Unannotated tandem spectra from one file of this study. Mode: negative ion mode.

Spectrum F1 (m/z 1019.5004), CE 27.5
high [over 30%]: 133.0296,161.0244,857.4684
mid [10 to 30%]: 174.0322,271.1337,299.1288,325.1446,343.1552,858.4753,1019.5015
low [up to 10%]: 132.0217,146.0371,149.0242,150.0327,175.0404,200.0478,255.1382,277.2175,317.1393,597.2490,813.4432,839.4587

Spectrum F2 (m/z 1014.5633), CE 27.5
high [over 30%]: 405.0863,512.9249,537.1398,732.3672,919.3573

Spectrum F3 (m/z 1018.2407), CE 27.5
high [over 30%]: 135.0452,145.0294,179.0349,267.0660,311.0559
mid [10 to 30%]: 117.0347,161.0244,163.0400,482.1451
low [up to 10%]: 109.0295,119.0502,133.0295,134.0377,136.0486,149.0245,180.0381,268.0693,283.0611,312.0598,341.0659,447.1085,491.0980

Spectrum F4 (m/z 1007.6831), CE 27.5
high [over 30%]: 503.3376
mid [10 to 30%]: 504.3411
low [up to 10%]: 407.2954,457.3323,485.3271

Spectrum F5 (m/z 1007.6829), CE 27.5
high [over 30%]: 503.3378
mid [10 to 30%]: 504.3413
low [up to 10%]: 421.3108,441.3377,457.3328,473.3269,485.3272

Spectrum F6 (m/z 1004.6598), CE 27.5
high [over 30%]: 487.3428,502.2940
mid [10 to 30%]: 277.2172,488.3464
low [up to 10%]: 78.9591,503.2983

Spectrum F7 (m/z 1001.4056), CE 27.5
high [over 30%]: 116.9286
mid [10 to 30%]: 99.9259
low [up to 10%]: 117.9287

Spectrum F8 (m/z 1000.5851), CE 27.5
high [over 30%]: 69.9889,69.9927,226.7874,231.9036,244.0439,352.3408,406.8219,437.7959,509.1385,908.9190

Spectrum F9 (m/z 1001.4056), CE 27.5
high [over 30%]: 116.9286
mid [10 to 30%]: 99.9259
low [up to 10%]: 117.9287

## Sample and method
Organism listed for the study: Perilla frutescens
Instrument: Q Exactive
Study: Reference metabolome of Perilla frutescens, several tissues, redundant spectra removed
